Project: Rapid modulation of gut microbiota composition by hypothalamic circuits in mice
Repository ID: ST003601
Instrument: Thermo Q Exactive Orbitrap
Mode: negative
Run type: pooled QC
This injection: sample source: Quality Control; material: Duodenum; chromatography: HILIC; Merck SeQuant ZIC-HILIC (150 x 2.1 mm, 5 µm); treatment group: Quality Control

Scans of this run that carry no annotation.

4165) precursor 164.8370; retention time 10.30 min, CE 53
164.837 = 100; 96.961 = 35;
56.710 = 30; 60.586 = 26;
85.778 = 26; 63.031 = 25

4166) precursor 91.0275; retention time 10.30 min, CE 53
54.846 = 100; 52.567 = 98

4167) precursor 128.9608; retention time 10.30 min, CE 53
84.944 = 100; 91.990 = 16;
66.796 = 12; 104.669 = 12;
55.807 = 11; 52.703 = 10

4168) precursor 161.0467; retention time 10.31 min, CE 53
91.992 = 100; 79.301 = 58;
87.536 = 51; 91.411 = 50;
116.436 = 49; 58.780 = 49

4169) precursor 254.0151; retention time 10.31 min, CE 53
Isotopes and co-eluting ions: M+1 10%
61.988 = 100; 91.992 = 7;
98.355 = 5; 89.487 = 5;
84.588 = 5; 54.513 = 5;
79.265 = 5; 108.116 = 5;
74.360 = 5; 54.346 = 5;
58.772 = 4

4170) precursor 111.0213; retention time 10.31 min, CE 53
111.021 = 100; 66.812 = 59;
80.730 = 58; 80.031 = 51;
69.657 = 50; 102.406 = 48;
52.652 = 46; 58.745 = 45

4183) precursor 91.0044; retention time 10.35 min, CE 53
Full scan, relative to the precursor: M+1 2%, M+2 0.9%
77.173 = 100; 79.192 = 94;
65.530 = 89; 77.726 = 88;
57.968 = 86; 60.913 = 80

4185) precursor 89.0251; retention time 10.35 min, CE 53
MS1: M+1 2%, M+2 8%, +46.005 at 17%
89.025 = 100; 71.014 = 3;
84.227 = 3; 87.009 = 3;
63.395 = 3; 72.594 = 2;
52.747 = 2; 62.735 = 2;
50.357 = 2; 53.796 = 2;
52.158 = 2

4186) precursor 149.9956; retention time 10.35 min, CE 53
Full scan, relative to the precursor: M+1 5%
149.996 = 100; 116.841 = 42;
106.006 = 40; 84.012 = 30

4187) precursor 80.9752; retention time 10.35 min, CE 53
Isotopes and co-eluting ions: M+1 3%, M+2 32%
58.583 = 100; 67.993 = 90

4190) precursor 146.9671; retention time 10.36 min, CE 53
61.988 = 100; 91.991 = 6;
110.625 = 4; 77.689 = 3;
79.417 = 3; 123.455 = 3;
59.734 = 3

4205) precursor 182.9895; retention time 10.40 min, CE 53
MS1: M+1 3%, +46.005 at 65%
68.996 = 100; 112.987 = 27

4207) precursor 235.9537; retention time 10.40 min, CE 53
61.988 = 100

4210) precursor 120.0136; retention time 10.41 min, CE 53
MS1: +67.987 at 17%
61.988 = 100; 91.990 = 70;
65.994 = 38; 57.929 = 34;
56.992 = 33

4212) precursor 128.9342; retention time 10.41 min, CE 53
84.944 = 100; 91.991 = 40;
83.389 = 17; 51.990 = 17;
56.540 = 17

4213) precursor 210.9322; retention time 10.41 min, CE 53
154.948 = 100; 68.996 = 79;
91.989 = 52; 136.112 = 51

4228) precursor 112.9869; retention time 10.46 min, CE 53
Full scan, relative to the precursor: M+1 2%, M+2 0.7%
68.996 = 100; 112.987 = 5

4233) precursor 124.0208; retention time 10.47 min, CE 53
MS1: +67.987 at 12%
91.989 = 100; 91.994 = 94;
82.523 = 56; 54.294 = 47;
103.750 = 46; 115.472 = 44

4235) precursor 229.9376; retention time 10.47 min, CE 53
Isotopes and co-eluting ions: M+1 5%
68.996 = 100; 97.933 = 38;
69.999 = 27; 91.992 = 16;
113.991 = 14; 112.987 = 14;
114.936 = 9

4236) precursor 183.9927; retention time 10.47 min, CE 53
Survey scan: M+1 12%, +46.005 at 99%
68.996 = 100; 69.999 = 43;
113.990 = 19; 91.993 = 12;
66.063 = 10

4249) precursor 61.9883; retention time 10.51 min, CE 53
61.988 = 100

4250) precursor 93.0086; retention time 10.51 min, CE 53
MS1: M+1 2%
93.010 = 100; 65.015 = 56;
88.019 = 43

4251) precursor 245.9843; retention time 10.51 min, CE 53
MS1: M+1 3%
61.988 = 100; 91.991 = 3

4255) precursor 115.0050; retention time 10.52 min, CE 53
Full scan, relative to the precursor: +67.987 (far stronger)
58.842 = 100; 83.892 = 97;
60.775 = 88; 50.043 = 81

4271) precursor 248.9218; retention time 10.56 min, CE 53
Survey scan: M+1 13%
99.927 = 100; 61.988 = 25;
91.991 = 25; 175.859 = 11

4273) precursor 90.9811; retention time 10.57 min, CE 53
73.616 = 100; 63.763 = 97;
65.691 = 80; 57.380 = 74;
57.175 = 73; 50.511 = 63

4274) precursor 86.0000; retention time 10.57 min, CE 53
86.000 = 100; 71.208 = 20;
68.142 = 16; 50.783 = 16;
63.394 = 16; 57.028 = 15

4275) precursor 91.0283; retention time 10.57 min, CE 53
83.634 = 100; 82.568 = 93;
64.413 = 88; 52.975 = 78

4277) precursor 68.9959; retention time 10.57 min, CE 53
53.619 = 100

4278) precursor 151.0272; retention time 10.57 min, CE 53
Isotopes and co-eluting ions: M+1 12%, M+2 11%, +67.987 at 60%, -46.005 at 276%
151.027 = 100; 108.022 = 74;
104.270 = 21; 145.525 = 21;
91.989 = 20; 98.203 = 18;
76.270 = 17; 63.682 = 16;
61.095 = 15

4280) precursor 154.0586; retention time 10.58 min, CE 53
91.991 = 100; 111.647 = 56;
54.050 = 49

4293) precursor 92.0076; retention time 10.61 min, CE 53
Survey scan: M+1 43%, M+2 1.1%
83.807 = 100; 86.448 = 99

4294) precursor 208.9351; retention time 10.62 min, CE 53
154.948 = 100; 91.991 = 47;
196.125 = 38; 68.996 = 28;
55.971 = 28

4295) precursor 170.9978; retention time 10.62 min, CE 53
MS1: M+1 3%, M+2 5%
80.966 = 100; 59.014 = 4;
91.993 = 2; 60.459 = 2

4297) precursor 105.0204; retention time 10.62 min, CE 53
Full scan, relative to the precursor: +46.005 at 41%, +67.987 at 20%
105.021 = 100; 59.014 = 75;
72.993 = 47; 75.009 = 29;
51.013 = 12

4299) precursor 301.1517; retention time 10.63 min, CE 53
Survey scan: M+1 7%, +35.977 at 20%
91.992 = 100; 101.074 = 52;
200.143 = 48; 301.153 = 45;
220.250 = 41; 228.237 = 35

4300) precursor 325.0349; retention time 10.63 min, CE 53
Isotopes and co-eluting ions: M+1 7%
80.966 = 100; 111.021 = 58;
91.991 = 27; 325.035 = 24;
178.827 = 12; 67.006 = 11;
73.950 = 10

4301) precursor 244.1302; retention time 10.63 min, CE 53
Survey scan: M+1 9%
244.132 = 100; 220.088 = 71;
87.413 = 68; 129.022 = 65;
108.248 = 65; 94.250 = 63;
132.781 = 63

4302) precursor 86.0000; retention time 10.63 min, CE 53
77.554 = 100; 68.804 = 100;
77.865 = 95; 53.811 = 80

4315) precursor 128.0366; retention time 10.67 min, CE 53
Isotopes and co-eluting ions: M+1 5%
128.037 = 100; 109.908 = 21;
69.888 = 19

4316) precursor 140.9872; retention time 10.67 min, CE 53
128.980 = 100; 91.989 = 100;
68.992 = 89

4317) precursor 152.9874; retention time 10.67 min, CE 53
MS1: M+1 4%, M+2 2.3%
59.014 = 100; 78.959 = 36;
94.631 = 11; 94.602 = 11

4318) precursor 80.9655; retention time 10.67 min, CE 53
80.966 = 100; 66.847 = 3;
62.390 = 3; 56.510 = 3

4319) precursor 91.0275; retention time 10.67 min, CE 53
62.109 = 100; 55.211 = 80

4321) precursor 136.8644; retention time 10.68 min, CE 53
136.864 = 100; 91.991 = 42;
87.893 = 15; 53.049 = 13

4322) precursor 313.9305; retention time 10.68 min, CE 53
61.988 = 100; 91.991 = 13;
148.523 = 7; 194.393 = 7;
100.534 = 7; 176.744 = 7;
55.728 = 5; 60.321 = 5;
52.889 = 5

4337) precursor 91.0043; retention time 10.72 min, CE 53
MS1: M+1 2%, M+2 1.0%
86.725 = 100; 87.509 = 99;
63.347 = 95; 52.560 = 82;
63.304 = 81

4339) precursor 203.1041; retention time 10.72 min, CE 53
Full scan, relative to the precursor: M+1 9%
116.073 = 100; 173.095 = 59;
203.104 = 48; 74.047 = 33

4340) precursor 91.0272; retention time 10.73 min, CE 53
60.924 = 100; 85.116 = 100;
71.179 = 93; 86.259 = 90;
56.550 = 89; 63.982 = 89;
78.140 = 85; 63.284 = 79

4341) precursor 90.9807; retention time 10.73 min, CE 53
77.452 = 100; 52.399 = 75

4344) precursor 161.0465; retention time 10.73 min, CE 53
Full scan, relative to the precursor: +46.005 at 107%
91.990 = 100; 145.668 = 64;
92.903 = 51; 59.551 = 50;
73.648 = 50; 54.213 = 46;
76.324 = 46; 55.577 = 42

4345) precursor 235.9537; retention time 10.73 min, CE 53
61.988 = 100; 103.348 = 6;
228.535 = 6; 57.427 = 6;
129.993 = 5; 86.714 = 5;
113.542 = 5; 55.534 = 5;
84.642 = 5

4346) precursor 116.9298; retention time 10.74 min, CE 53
73.030 = 100; 99.010 = 14;
88.033 = 12; 76.948 = 11;
70.946 = 10

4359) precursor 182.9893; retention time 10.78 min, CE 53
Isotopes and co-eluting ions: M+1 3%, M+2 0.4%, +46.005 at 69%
68.996 = 100; 112.987 = 27

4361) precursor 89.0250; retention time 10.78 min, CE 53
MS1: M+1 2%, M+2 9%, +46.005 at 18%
89.025 = 100; 71.014 = 3;
77.110 = 3; 54.979 = 2

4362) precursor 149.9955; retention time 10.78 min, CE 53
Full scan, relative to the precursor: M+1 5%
149.996 = 100; 106.005 = 52;
91.990 = 51; 62.942 = 36;
58.935 = 36

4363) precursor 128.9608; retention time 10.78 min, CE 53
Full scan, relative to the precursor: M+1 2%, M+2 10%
84.944 = 100; 73.808 = 12;
54.945 = 10; 84.087 = 10;
55.705 = 9

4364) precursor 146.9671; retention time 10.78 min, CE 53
61.988 = 100

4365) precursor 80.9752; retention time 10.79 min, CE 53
80.966 = 100

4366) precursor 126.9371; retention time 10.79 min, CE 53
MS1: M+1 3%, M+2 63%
82.947 = 100; 91.993 = 14;
115.118 = 11

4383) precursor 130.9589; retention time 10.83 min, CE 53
91.989 = 100; 91.994 = 97;
51.172 = 57; 93.235 = 51;
107.866 = 50; 70.358 = 46;
98.553 = 43; 51.669 = 37

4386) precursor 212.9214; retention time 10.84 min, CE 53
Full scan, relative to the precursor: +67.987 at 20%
91.992 = 100; 172.026 = 33;
172.783 = 32; 122.493 = 30;
74.468 = 26; 93.063 = 26;
53.721 = 24; 63.871 = 22

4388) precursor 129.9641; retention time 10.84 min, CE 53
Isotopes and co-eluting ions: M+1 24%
71.047 = 100; 59.863 = 98;
85.642 = 90; 72.443 = 89;
67.941 = 87; 84.682 = 85;
52.446 = 82; 67.092 = 82

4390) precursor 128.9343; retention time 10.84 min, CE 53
84.944 = 100; 93.813 = 55;
91.992 = 54; 116.482 = 49;
57.098 = 44; 53.826 = 43

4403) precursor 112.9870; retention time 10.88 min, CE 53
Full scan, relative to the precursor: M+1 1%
68.996 = 100; 112.987 = 4

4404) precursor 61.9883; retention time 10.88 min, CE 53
61.988 = 100

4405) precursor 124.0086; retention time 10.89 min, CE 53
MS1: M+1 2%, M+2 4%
79.958 = 100; 124.009 = 39

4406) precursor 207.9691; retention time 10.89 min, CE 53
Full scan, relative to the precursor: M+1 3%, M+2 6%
79.958 = 100; 124.009 = 33

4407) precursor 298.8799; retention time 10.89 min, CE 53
91.992 = 100; 258.129 = 77;
66.996 = 70; 294.007 = 69

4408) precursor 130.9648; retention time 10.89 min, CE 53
122.766 = 100; 86.840 = 97;
63.175 = 87; 81.020 = 86;
50.174 = 85; 50.272 = 84;
53.710 = 84

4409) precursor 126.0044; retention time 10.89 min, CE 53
81.954 = 100; 126.005 = 35;
81.962 = 13; 91.991 = 7

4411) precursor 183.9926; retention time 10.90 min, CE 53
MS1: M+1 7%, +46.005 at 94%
68.996 = 100; 69.999 = 36;
113.990 = 20; 91.993 = 14;
136.131 = 12; 165.987 = 10

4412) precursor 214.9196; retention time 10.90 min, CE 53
91.992 = 100; 158.902 = 61;
121.070 = 52; 53.002 = 40

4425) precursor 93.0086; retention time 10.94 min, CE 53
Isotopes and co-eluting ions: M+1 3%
93.010 = 100; 65.014 = 92;
85.047 = 77
